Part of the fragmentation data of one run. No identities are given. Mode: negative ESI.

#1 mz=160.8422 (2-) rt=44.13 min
123.9021 | 1
125.8997 | 1
145.8907 | 3
160.8422 | 100

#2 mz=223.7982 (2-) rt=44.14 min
123.9021 | 100
125.8999 | 86
126.0561 | 10
223.7984 | 26

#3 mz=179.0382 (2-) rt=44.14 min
50.3818 | 53
50.5779 | 51
51.0638 | 46
51.8955 | 50
54.9559 | 55
55.3353 | 51
56.1560 | 54
58.7410 | 56
59.0132 | 51
61.0901 | 51
65.8923 | 50
71.0450 | 47
71.4088 | 47
81.0543 | 57
92.5754 | 51
93.1539 | 51
96.8462 | 50
104.9000 | 66
126.7726 | 57
135.0453 | 100
138.9871 | 57
139.8325 | 68

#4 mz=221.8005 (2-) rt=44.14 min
123.9021 | 100
221.8006 | 16

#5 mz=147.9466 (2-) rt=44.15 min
103.9567 | 100
147.9464 | 5

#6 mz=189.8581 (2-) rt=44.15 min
61.9878 | 24
143.8649 | 100
161.8757 | 41

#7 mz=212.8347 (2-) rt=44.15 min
114.9363 | 100
123.9021 | 31
212.8346 | 13

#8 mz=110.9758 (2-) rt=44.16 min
51.6563 | 1
52.0500 | 1
55.2740 | 1
55.5650 | 1
67.0185 | 2
69.0351 | 1
69.4627 | 1
72.4749 | 1
79.9571 | 13
91.3812 | 1
95.9521 | 2
97.3421 | 1
105.8714 | 1
110.9758 | 100
121.5544 | 1

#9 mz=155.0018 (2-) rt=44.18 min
57.9752 | 55
58.7849 | 42
59.0132 | 100
62.2323 | 36
73.5220 | 48
94.5982 | 44
99.2922 | 44
103.5547 | 40
105.8497 | 39
116.4320 | 42
116.5114 | 42
119.9771 | 40
139.8921 | 72
151.6290 | 41
172.9582 | 77

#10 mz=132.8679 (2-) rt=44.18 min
132.8679 | 100
132.9294 | 7

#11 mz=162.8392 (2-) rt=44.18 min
119.0502 | 1
147.8928 | 1
162.8392 | 100
175.6762 | 1
176.9929 | 1

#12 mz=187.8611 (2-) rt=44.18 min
61.9878 | 13
141.8682 | 100
159.8787 | 31
187.8614 | 5

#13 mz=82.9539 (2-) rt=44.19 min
66.9588 | 6
82.9539 | 100

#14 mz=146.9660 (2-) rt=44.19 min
57.9751 | 15
61.9878 | 100

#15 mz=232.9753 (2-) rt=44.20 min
59.0133 | 100
188.9859 | 6
214.9141 | 43

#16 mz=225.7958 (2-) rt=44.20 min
123.9020 | 33
125.8999 | 100
127.8974 | 24
225.7958 | 23

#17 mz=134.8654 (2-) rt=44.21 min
134.8654 | 100
135.0311 | 1
135.0452 | 1

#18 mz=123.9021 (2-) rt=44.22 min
123.9021 | 100
124.0073 | 1

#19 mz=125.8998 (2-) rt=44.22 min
125.8998 | 100
125.9289 | 5

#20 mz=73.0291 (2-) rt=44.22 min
58.5184 | 1
73.0291 | 100
76.5184 | 1
80.8561 | 1
84.5195 | 1

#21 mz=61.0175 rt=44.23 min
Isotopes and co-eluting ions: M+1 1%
60.9926 | 1
61.0176 | 100

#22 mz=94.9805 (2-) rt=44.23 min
76.9697 | 100
94.9805 | 58

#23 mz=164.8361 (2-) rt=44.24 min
57.0040 | 1
58.1038 | 1
59.2558 | 1
59.7622 | 1
64.0276 | 1
67.8213 | 1
69.3834 | 2
70.0949 | 1
74.5812 | 1
75.6635 | 2
77.4319 | 1
91.4491 | 2
96.2964 | 1
96.4148 | 1
103.3017 | 2
106.6783 | 2
125.1602 | 1
127.3742 | 2
129.6691 | 2
133.8724 | 1
149.0094 | 6
164.8360 | 100

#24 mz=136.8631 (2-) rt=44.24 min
59.0133 | 12
64.4999 | 1
76.9697 | 1
84.7739 | 1
88.8633 | 1
91.7637 | 1
92.9770 | 13
93.0345 | 2
93.7333 | 1
94.9805 | 7
98.1721 | 1
104.1275 | 1
105.5595 | 1
112.7283 | 1
119.0172 | 1
127.2846 | 1
136.8629 | 100

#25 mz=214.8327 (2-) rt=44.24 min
114.9363 | 100
116.9345 | 59
122.8942 | 15
123.9021 | 16
125.9000 | 26
126.0560 | 7
186.8980 | 10
214.8329 | 18

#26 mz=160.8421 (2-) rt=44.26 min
91.6342 | 1
100.9038 | 1
123.9019 | 1
125.8996 | 2
145.8907 | 3
160.8422 | 100

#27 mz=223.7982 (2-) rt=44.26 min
123.9020 | 100
125.8998 | 85
126.0562 | 8
223.7984 | 26

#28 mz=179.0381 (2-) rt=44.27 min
52.1174 | 73
61.0835 | 71
62.3486 | 82
86.0074 | 72
93.7481 | 77
107.8898 | 82
125.8719 | 100
139.0134 | 82
170.5119 | 95
181.5502 | 92

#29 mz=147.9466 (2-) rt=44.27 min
103.9567 | 100

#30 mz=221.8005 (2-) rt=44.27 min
123.9021 | 100
221.8005 | 11

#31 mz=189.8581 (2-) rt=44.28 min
61.9878 | 31
143.8650 | 100
161.8758 | 35

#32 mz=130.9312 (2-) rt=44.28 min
50.6817 | 2
50.9191 | 2
52.1283 | 2
52.1798 | 2
56.2811 | 2
57.5872 | 2
73.9638 | 2
75.3099 | 3
78.5000 | 2
81.7696 | 2
87.0450 | 4
92.5383 | 2
93.0543 | 3
123.4066 | 3
130.9312 | 100

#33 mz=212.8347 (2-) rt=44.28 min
114.9363 | 100
123.9021 | 28
212.8345 | 14

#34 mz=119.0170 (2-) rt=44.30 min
60.9745 | 3
76.9697 | 39
94.9805 | 15
101.0064 | 4
117.0014 | 2
119.0170 | 100
137.0276 | 2

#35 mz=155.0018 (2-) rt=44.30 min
51.5777 | 49
53.2309 | 50
57.4783 | 51
57.9752 | 48
59.0133 | 100
60.1397 | 49
61.4030 | 59
63.2597 | 56
64.5634 | 51
72.6022 | 54
74.5085 | 48
75.3103 | 51
78.6955 | 49
83.4269 | 59
88.4240 | 50
95.3242 | 53
106.4561 | 54
122.9806 | 49
128.9259 | 57
139.6523 | 50
139.8922 | 67
172.9579 | 94

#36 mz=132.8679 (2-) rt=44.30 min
132.8679 | 100
132.9294 | 7

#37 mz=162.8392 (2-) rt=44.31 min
119.0501 | 2
125.8997 | 1
147.8925 | 1
162.8391 | 100

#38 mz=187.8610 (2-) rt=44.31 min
61.9878 | 14
141.8681 | 100
159.8788 | 34
187.8613 | 5

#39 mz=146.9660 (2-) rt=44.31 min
57.9751 | 16
61.9878 | 100

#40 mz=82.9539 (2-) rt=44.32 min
66.9588 | 7
82.9539 | 100

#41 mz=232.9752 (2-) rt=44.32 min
59.0133 | 100
188.9858 | 8
214.9142 | 38

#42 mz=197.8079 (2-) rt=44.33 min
160.8422 | 40
162.8392 | 100
179.9838 | 6
197.8080 | 53

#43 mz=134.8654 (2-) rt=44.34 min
134.8654 | 100
135.0314 | 1
135.0450 | 1

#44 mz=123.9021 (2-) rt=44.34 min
123.9021 | 100
124.0074 | 1
124.0404 | 1

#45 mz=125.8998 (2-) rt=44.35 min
125.8998 | 100
125.9288 | 4

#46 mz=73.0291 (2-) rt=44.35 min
50.3208 | 1
53.7953 | 1
59.6480 | 1
63.4854 | 1
69.7706 | 1
70.9217 | 1
73.0291 | 100
77.8382 | 1
81.8312 | 1
82.3837 | 1

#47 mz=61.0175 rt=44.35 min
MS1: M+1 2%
60.9926 | 1
61.0175 | 100

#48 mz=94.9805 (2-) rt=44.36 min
76.9697 | 100
94.9806 | 60

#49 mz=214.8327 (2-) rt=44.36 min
114.9363 | 100
116.9345 | 58
122.8942 | 8
123.9021 | 16
125.8999 | 24
186.8978 | 10
214.8328 | 16

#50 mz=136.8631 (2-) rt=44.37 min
56.2615 | 1
57.0540 | 1
57.8061 | 1
59.0133 | 15
60.1691 | 1
60.4606 | 1
65.2384 | 1
70.3934 | 1
76.9800 | 1
78.9587 | 1
79.3336 | 1
83.0707 | 1
91.6464 | 1
92.9769 | 15
93.0345 | 1
94.9806 | 7
98.0998 | 1
101.2622 | 1
103.9813 | 1
119.0171 | 1
134.7952 | 1
136.8629 | 100

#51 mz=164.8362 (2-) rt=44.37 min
52.7509 | 1
54.5789 | 1
55.6629 | 1
62.9874 | 1
64.7709 | 1
67.4300 | 1
79.0648 | 2
84.4881 | 2
89.2691 | 1
104.1568 | 2
113.2094 | 2
114.0966 | 1
132.5764 | 2
136.5508 | 1
149.0095 | 3
150.2330 | 2
164.8360 | 100

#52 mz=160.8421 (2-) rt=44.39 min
116.2751 | 1
116.9175 | 1
123.9021 | 1
125.8996 | 2
145.8904 | 2
160.8422 | 100

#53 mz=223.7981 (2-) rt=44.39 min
123.9021 | 100
125.8999 | 79
126.0562 | 6
223.7982 | 25

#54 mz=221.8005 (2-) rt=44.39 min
123.9021 | 100
221.8006 | 11

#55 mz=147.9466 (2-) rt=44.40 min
103.9567 | 100

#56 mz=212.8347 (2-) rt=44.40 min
114.9363 | 100
123.9021 | 27
212.8348 | 13

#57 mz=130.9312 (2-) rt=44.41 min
50.1813 | 1
50.6663 | 1
52.9446 | 1
58.9010 | 1
60.3585 | 1
60.3624 | 1
63.7121 | 1
63.7400 | 1
75.5343 | 1
76.8139 | 1
84.4138 | 1
86.6867 | 1
87.0450 | 3
97.0617 | 1
126.9011 | 1
130.9312 | 100
137.9007 | 2
140.5994 | 1

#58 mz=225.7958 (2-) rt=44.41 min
123.9021 | 28
125.8999 | 100
127.8973 | 28
225.7959 | 26

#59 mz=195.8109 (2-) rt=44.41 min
160.8421 | 100
195.8110 | 49

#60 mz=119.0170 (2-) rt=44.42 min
60.9746 | 2
76.9697 | 38
94.9805 | 15
101.0064 | 4
117.0015 | 3
119.0170 | 100
137.0277 | 3

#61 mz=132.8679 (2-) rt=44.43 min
132.8679 | 100
132.9294 | 7

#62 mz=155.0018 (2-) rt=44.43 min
57.9750 | 100
59.0132 | 44
77.1255 | 46
78.2426 | 46
79.8753 | 43
80.1781 | 41
83.2815 | 50
95.0501 | 46
96.8833 | 40
112.0295 | 50
120.5201 | 51
128.0831 | 52
128.9059 | 63
139.8923 | 61
147.5569 | 58
156.9153 | 59
160.9830 | 61
172.9577 | 61

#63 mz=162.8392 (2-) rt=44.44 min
57.9750 | 1
70.6498 | 1
119.0503 | 1
147.8925 | 1
162.8391 | 100
169.9126 | 1

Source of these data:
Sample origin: Mus musculus
MS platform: Thermo Exactive Plus Orbitrap
Material: bone marrow-derived macrophages
Treatment: cystine starvation plus LPS
Time: 9 h
Genotype: wild type
Method: HILIC, negative mode
This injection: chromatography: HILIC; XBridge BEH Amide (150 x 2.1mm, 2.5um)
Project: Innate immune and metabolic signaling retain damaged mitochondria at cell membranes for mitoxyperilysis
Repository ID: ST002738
